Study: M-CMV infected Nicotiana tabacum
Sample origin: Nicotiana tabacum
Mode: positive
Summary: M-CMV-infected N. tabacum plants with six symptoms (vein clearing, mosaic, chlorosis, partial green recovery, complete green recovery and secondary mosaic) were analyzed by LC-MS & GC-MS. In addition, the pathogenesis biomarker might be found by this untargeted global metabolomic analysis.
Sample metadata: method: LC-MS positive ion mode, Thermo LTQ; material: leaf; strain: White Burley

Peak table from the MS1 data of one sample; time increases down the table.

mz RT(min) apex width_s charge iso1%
341.3 1.19 1.3e5 2 - -
515.4 1.20 1.7e5 2 1 32
360.9 1.21 6.5e4 2 - -
93.0 1.22 2.8e5 5 1 5
159.1 1.24 3.1e5 10 1 18
515.4 1.26 3.1e6 2 1 28
258.3 1.26 5.9e5 2 - -
202.2 1.27 4.2e5 2 1 17
210.0 1.27 1.9e5 4 - -
222.1 1.28 2.8e5 2 - -
179.1 1.30 6.5e5 2 1 14
357.3 1.30 2.2e5 2 1 21
161.1 1.31 7.1e6 2 1 12
332.3 1.31 2.5e5 2 1 17
515.4 1.32 1.5e6 2 1 27
124.1 1.32 2.8e5 2 1 5
256.2 1.32 6.7e4 2 1 21
130.0 1.33 2.4e5 2 1 11
147.0 1.33 1.2e5 2 - -
459.3 1.35 3.2e5 2 1 27
138.0 1.35 4.7e6 2 1 9
323.0 1.35 1.6e5 2 - -
186.1 1.36 4.7e6 2 1 11
371.0 1.36 3.8e5 2 1 20
182.1 1.36 7.3e5 2 1 10
367.0 1.36 1.0e5 2 1 25
245.0 1.38 8.7e5 2 1 13
599.5 1.38 6.7e4 2 1 32
256.1 1.41 2.9e5 2 1 12
136.1 1.42 7.9e4 2 - -
168.1 1.43 9.7e4 2 - -
205.0 1.45 3.0e5 2 1 10
188.1 1.45 1.0e5 2 - -
132.0 1.46 2.2e6 2 1 8
307.0 1.47 9.4e4 2 1 16
176.1 1.47 7.1e4 2 - -
96.2 1.49 1.0e5 7 - -
135.0 1.51 2.1e7 2 1 7
268.3 1.51 2.2e5 2 - -
590.2 1.51 7.1e4 2 - -
207.9 1.51 6.3e4 2 - -
269.0 1.52 8.6e5 2 1 12
413.0 1.52 9.0e4 2 1 25
132.1 1.52 2.9e6 2 1 6
266.0 1.52 2.3e5 2 1 16
348.2 1.54 8.5e4 2 1 15
168.1 1.55 3.1e5 2 - -
284.2 1.55 1.4e5 1 1 15
126.1 1.56 7.8e4 2 - -
180.1 1.57 7.5e4 8 - -
237.8 1.62 4.3e5 2 1 4
474.5 1.62 2.0e5 2 1 26
88.1 1.63 9.6e4 2 - -
169.1 1.63 2.2e5 2 1 14
96.1 1.66 1.2e5 7 - -
88.0 1.68 1.0e7 2 1 5
322.3 1.68 7.4e4 2 1 35
366.1 1.70 6.2e4 4 1 22
789.6 1.74 1.2e5 2 1 36
282.2 1.76 6.7e4 3 1 23
270.1 1.77 3.1e5 2 1 13
789.6 1.79 1.1e5 2 1 44
220.1 1.81 1.1e6 2 1 10
439.2 1.81 2.1e5 2 1 22
461.1 1.81 6.8e4 2 1 26
242.1 1.81 6.6e4 3 - -
627.6 1.84 1.6e5 2 1 34
95.6 1.84 7.8e4 4 - -
185.1 1.85 6.1e4 3 - -
243.2 1.88 1.1e5 2 - -
195.3 1.88 8.6e4 2 - -
303.3 1.88 6.4e4 2 - -
174.1 1.89 6.1e6 2 1 10
173.1 1.89 2.9e6 2 - -
172.1 1.89 1.7e6 2 - -
347.1 1.89 2.4e5 2 1 18
346.0 1.89 2.1e5 2 - -
345.1 1.89 1.6e5 2 - -
344.3 1.89 1.2e5 4 - -
171.1 1.89 5.3e5 2 - -
251.3 1.89 6.7e4 2 1 24
166.1 1.91 8.4e6 2 1 9
330.9 1.91 5.2e5 2 1 17
188.1 1.91 8.8e4 3 - -
443.9 1.91 7.4e4 2 1 25
304.1 1.93 6.8e4 16 - -
122.0 1.95 1.8e7 2 1 8
242.9 1.95 1.7e5 2 1 27
195.0 1.95 8.3e4 3 - -
105.0 1.95 8.2e4 2 - -
400.0 1.95 8.2e4 4 1 35
334.1 2.00 6.2e4 2 1 17
348.2 2.03 1.7e5 2 1 14
316.3 2.05 2.3e5 2 1 20
391.3 2.05 8.2e4 3 1 21
265.2 2.09 4.6e5 2 1 15
220.2 2.09 5.3e5 2 1 12
242.2 2.10 6.8e4 2 1 19
250.2 2.11 4.9e5 1 1 15
448.3 2.14 2.3e5 2 1 25
96.1 2.14 1.8e5 3 - -
252.1 2.16 7.1e4 2 1 28
319.3 2.19 3.0e5 2 1 19
300.3 2.20 8.3e4 2 - -
161.1 2.21 6.4e5 2 1 14
438.4 2.21 8.0e4 2 - -
210.1 2.24 7.1e6 2 1 14
419.2 2.24 1.2e6 2 1 24
209.3 2.24 1.2e6 2 - -
418.4 2.24 3.3e5 2 - -
515.2 2.25 9.2e4 2 1 29
417.5 2.25 7.5e4 2 - -
232.2 2.25 7.1e4 2 1 24
208.3 2.25 7.0e4 2 - -
306.2 2.25 6.4e4 2 - -
205.1 2.27 1.1e6 2 1 15
316.3 2.28 3.6e5 2 1 17
265.2 2.29 8.7e4 2 1 24
298.2 2.29 7.0e4 2 1 23
130.1 2.32 1.6e6 2 1 8
300.5 2.33 1.3e5 2 - -
318.2 2.37 1.6e5 3 1 16
174.2 2.39 6.2e4 2 - -
295.1 2.40 6.8e4 2 - -
442.1 2.40 6.7e4 2 1 13
372.0 2.47 1.0e5 2 1 21
355.0 2.48 1.3e5 2 1 21
114.0 2.53 4.2e5 2 1 10
370.1 2.53 8.6e4 2 1 39
280.1 2.53 8.1e4 16 1 30
300.2 2.53 7.8e4 2 - -
96.1 2.59 2.6e5 8 - -
95.5 2.59 6.3e4 5 - -
472.4 2.60 1.6e5 2 1 24
360.2 2.61 1.4e5 2 1 15
370.0 2.61 8.6e4 2 - -
197.1 2.61 6.3e5 2 - -
198.1 2.61 1.8e5 3 - -
195.9 2.62 1.1e5 24 - -
409.3 2.62 9.5e4 2 1 15
404.0 2.63 3.6e5 2 1 20
187.1 2.64 2.4e5 2 1 13
291.2 2.64 9.4e4 2 - -
169.1 2.64 3.2e6 2 - -
170.1 2.64 7.6e5 2 1 13
470.4 2.64 5.6e5 2 1 27
191.1 2.64 3.4e5 2 1 20
359.1 2.64 1.7e5 2 - -
284.1 2.64 7.2e4 2 1 17
358.3 2.64 6.1e4 1 - -
168.2 2.65 5.4e5 2 - -
254.1 2.65 9.2e4 2 1 26
324.2 2.65 8.1e4 2 1 12
329.3 2.65 7.1e4 2 1 16
439.4 2.65 7.2e4 2 1 21
376.2 2.65 6.3e4 2 1 24
185.1 2.67 1.1e7 2 1 10
369.0 2.67 1.9e6 2 1 18
207.1 2.67 1.0e6 2 1 10
391.1 2.67 8.0e5 2 1 21
623.1 2.67 1.5e5 2 - -
606.1 2.67 1.1e5 2 1 42
201.3 2.67 1.0e5 2 - -
206.1 2.67 6.8e4 3 - -
368.1 2.67 5.7e5 2 - -
202.0 2.67 5.0e5 2 1 12
184.1 2.67 4.7e5 2 - -
390.4 2.67 3.2e5 2 - -
333.2 2.67 7.1e4 2 - -
357.5 2.69 6.8e4 2 - -
195.9 2.71 9.8e4 5 - -
419.3 2.73 8.1e4 2 1 20
414.2 2.73 7.7e4 2 1 24
200.0 2.77 2.3e7 2 1 10
202.0 2.77 7.5e6 2 1 11
398.9 2.77 5.3e5 2 1 29
400.9 2.77 3.8e5 2 1 31
398.3 2.77 1.5e5 2 - -
222.1 2.77 1.4e5 2 1 17
477.8 2.77 9.8e4 4 1 39
561.4 2.77 1.3e5 2 1 30
738.2 2.77 7.0e4 1 - -
272.9 2.77 6.2e4 2 - -
419.4 2.78 6.4e4 2 - -
430.4 2.80 7.1e4 2 1 43
406.0 2.82 2.1e5 2 1 23
411.4 2.82 1.4e5 2 1 22
169.1 2.83 1.4e5 4 1 19
370.1 2.83 1.0e5 2 1 24
266.0 2.83 7.9e4 2 1 18
312.2 2.84 7.7e4 2 1 34
96.1 2.86 3.2e5 12 - -
219.2 2.86 2.1e5 2 1 13
420.3 2.86 1.4e5 2 1 19
288.1 2.88 7.4e5 2 1 16
293.2 2.88 1.5e5 2 1 20
388.3 2.90 6.4e4 2 1 35
700.2 2.90 1.0e5 2 1 32
304.1 2.90 9.1e4 32 - -
222.1 2.90 6.4e4 2 - -
705.4 2.90 6.3e4 2 1 28
312.1 2.91 1.1e5 2 - -
217.2 2.92 1.1e5 2 1 23
445.4 2.94 1.1e5 2 1 19
423.2 2.94 7.6e4 2 1 19
404.2 2.95 1.4e5 2 1 22
409.3 2.95 7.1e4 2 - -
377.3 2.96 2.5e5 2 1 22
214.2 2.96 6.5e4 2 1 23
521.8 2.97 7.9e4 2 1 27
244.1 2.98 6.7e6 2 1 14
246.1 2.98 6.6e6 2 1 11
488.9 2.98 2.5e5 2 1 29
490.8 2.98 1.3e5 2 1 29
266.0 2.98 8.6e4 2 1 15
268.1 2.98 7.3e4 2 1 26
488.0 2.98 7.0e4 2 - -
523.8 2.98 6.3e4 2 1 30
486.9 2.99 6.4e4 2 - -
387.1 3.02 1.7e5 2 1 19
409.3 3.02 1.0e5 2 1 26
464.3 3.02 7.0e4 2 1 25
196.1 3.03 4.8e5 2 - -
197.1 3.03 3.6e5 2 - -
519.2 3.03 7.8e4 2 1 22
218.1 3.03 6.9e4 2 - -
432.4 3.04 8.6e4 2 1 22
406.1 3.05 5.9e5 2 1 20
411.4 3.05 2.1e5 2 1 26
209.2 3.05 1.2e5 2 - -
798.9 3.05 8.5e4 2 1 29
370.2 3.08 1.4e5 3 1 19
370.1 3.09 1.0e5 4 1 26
201.2 3.11 2.2e5 2 - -
95.5 3.13 9.5e4 11 - -
423.3 3.13 8.6e4 1 1 19
238.3 3.14 6.4e4 2 - -
537.1 3.16 2.3e5 2 1 33
356.0 3.16 9.9e4 2 1 22
432.2 3.17 7.9e4 2 1 24
193.1 3.19 1.2e5 2 1 19
554.1 3.20 8.2e4 2 1 29
96.1 3.21 2.9e5 4 - -
688.3 3.21 6.9e4 2 1 34
234.0 3.22 9.0e6 2 1 11
217.2 3.22 1.5e6 2 1 11
704.2 3.22 5.4e5 2 1 32
455.0 3.22 4.2e5 2 1 22
239.1 3.22 3.8e5 2 1 12
726.5 3.22 7.6e4 2 1 34
449.5 3.22 6.1e4 2 - -
188.2 3.24 2.0e5 2 1 17
210.2 3.25 6.9e4 2 - -
266.1 3.26 4.2e5 2 1 13
271.2 3.26 9.6e4 2 - -
172.2 3.27 6.4e4 4 - -
644.2 3.30 1.1e5 2 1 32
95.7 3.31 1.9e5 3 - -
374.2 3.32 1.5e5 2 1 18
321.1 3.33 3.2e5 2 1 17
343.3 3.33 1.3e5 2 1 21
302.2 3.34 1.2e5 2 1 31
688.4 3.34 7.5e4 2 1 32
704.2 3.35 3.9e5 2 1 40
726.5 3.35 7.5e4 2 1 42
96.2 3.37 4.7e5 4 - -
837.7 3.37 7.8e4 4 1 63
473.5 3.38 1.9e5 2 1 34
268.1 3.38 6.3e4 2 - -
321.2 3.39 2.1e5 2 1 20
343.3 3.39 7.9e4 2 1 22
357.2 3.40 6.1e4 2 1 24
298.0 3.43 9.7e4 2 1 23
151.1 3.45 8.9e5 2 1 16
150.2 3.45 8.9e4 2 - -
192.1 3.46 6.2e4 2 - -
102.1 3.47 1.5e5 123 - -
197.1 3.47 1.3e5 2 - -
487.5 3.49 1.1e5 3 1 29
482.0 3.49 7.9e4 3 1 51
487.4 3.49 1.6e5 3 1 20
482.3 3.49 1.3e5 2 1 32
389.4 3.52 5.5e5 2 - -
390.4 3.52 3.2e5 2 1 29
388.5 3.52 8.0e4 3 - -
218.2 3.53 3.1e5 2 1 14
315.3 3.58 6.5e4 2 - -
199.0 3.59 4.4e6 2 1 17
411.4 3.59 6.9e4 2 1 26
198.0 3.60 1.5e7 3 - -
181.1 3.60 5.7e6 2 - -
203.1 3.60 3.5e6 2 - -
182.2 3.60 1.5e6 2 1 15
204.1 3.60 1.1e6 2 1 18
383.0 3.60 3.4e5 2 - -
384.0 3.60 2.0e5 2 1 26
446.0 3.60 8.9e4 3 - -
180.2 3.60 1.4e6 2 - -
135.1 3.60 5.6e5 4 - -
151.1 3.60 1.8e5 4 - -
136.1 3.60 1.3e5 4 1 17
377.4 3.60 7.0e4 4 - -
197.2 3.61 2.5e6 3 - -
202.2 3.61 3.3e5 2 - -
179.3 3.61 1.8e5 3 - -
262.4 3.61 1.2e5 2 1 13
377.9 3.61 1.1e5 2 - -
134.2 3.62 7.1e4 3 - -
96.1 3.62 3.8e5 15 - -
322.3 3.66 8.4e4 2 1 31
95.6 3.68 1.3e5 14 - -
519.2 3.68 1.0e5 2 1 29
411.4 3.68 7.3e4 2 - -
388.3 3.69 6.4e4 3 1 33
823.3 3.70 8.4e4 3 1 44
371.1 3.75 7.0e5 2 1 20
393.4 3.75 3.5e5 2 1 19
522.5 3.75 2.3e5 2 - -
523.5 3.75 2.0e5 2 1 39
209.2 3.75 9.7e4 2 - -
388.1 3.75 6.1e4 2 - -
294.1 3.75 7.0e4 2 1 26
280.1 3.81 1.5e5 2 1 15
316.1 3.81 7.3e4 2 - -
150.1 3.83 6.5e5 2 - -
151.1 3.83 2.2e5 2 - -
167.0 3.83 6.8e4 2 - -
182.0 3.84 9.1e4 3 - -
180.1 3.84 2.7e5 3 - -
254.1 3.87 8.5e4 2 - -
388.0 3.87 1.4e5 2 1 37
393.4 3.87 1.3e5 2 1 24
457.1 3.91 6.6e5 2 1 24
479.4 3.91 3.1e5 2 1 25
474.0 3.91 3.0e5 1 1 14
395.4 3.91 1.5e5 2 1 21
373.1 3.92 1.4e5 2 1 22
171.1 3.92 1.8e5 2 - -
194.1 3.92 1.7e5 2 - -
228.0 3.93 6.4e4 2 - -
206.1 3.97 2.4e5 2 1 13
211.2 3.97 8.5e4 2 - -
301.2 3.99 1.9e5 2 - -
324.4 3.99 1.6e5 2 - -
319.0 3.99 1.2e5 2 - -
302.2 3.99 1.2e5 2 - -
300.2 3.99 9.8e4 2 - -
625.2 3.99 8.6e4 2 - -
325.3 3.99 8.3e4 3 1 33
626.2 3.99 7.9e4 2 1 54
195.1 4.01 1.0e5 3 - -
190.1 4.01 1.8e5 3 1 13
172.1 4.01 1.4e5 3 - -
227.1 4.01 1.3e5 3 - -
222.0 4.01 1.1e5 2 1 26
173.0 4.01 1.0e5 3 1 19
204.1 4.01 9.0e4 4 - -
246.1 4.05 7.3e4 2 - -
459.2 4.06 1.8e5 2 1 23
481.4 4.06 9.3e4 2 1 29
823.3 4.07 1.5e5 2 1 44
95.6 4.07 1.2e5 11 - -
96.0 4.09 3.9e5 28 - -
181.1 4.11 2.9e5 3 - -
821.2 4.12 2.3e5 2 1 42
843.5 4.12 6.3e4 3 1 43
278.3 4.16 6.5e6 2 1 22
591.2 4.16 1.2e5 2 1 39
209.2 4.18 8.8e4 2 - -
548.2 4.18 7.9e4 2 - -
348.2 4.19 1.5e5 2 1 17
483.1 4.19 1.4e5 3 1 29
606.1 4.20 7.0e4 2 1 25
342.3 4.21 1.4e5 2 1 24
407.3 4.21 7.0e4 2 1 26
212.1 4.23 1.2e6 2 1 25
195.1 4.23 1.7e5 2 - -
217.1 4.23 7.4e4 2 - -
194.2 4.23 7.3e4 2 - -
95.7 4.27 1.6e5 8 - -
450.3 4.28 5.8e5 2 1 23
455.4 4.28 4.0e5 2 1 26
246.3 4.28 1.3e5 2 1 18
318.1 4.32 1.2e5 2 1 22
359.3 4.34 1.2e5 2 1 38
488.1 4.34 6.8e4 2 1 28
372.1 4.37 1.6e5 2 1 28
96.0 4.40 2.7e5 3 - -
96.7 4.44 1.3e6 146 - -
807.4 4.45 2.3e5 2 1 47
829.5 4.45 7.9e4 2 1 37
374.2 4.47 7.4e4 2 1 28
95.8 4.48 2.1e5 5 - -
363.4 4.51 9.9e4 2 1 20
305.2 4.51 8.4e4 2 1 29
403.3 4.54 1.2e5 2 1 26
374.1 4.56 1.2e5 2 1 25
453.4 4.57 6.4e4 2 1 37
470.3 4.58 1.6e6 2 1 26
475.3 4.58 6.1e5 2 1 22
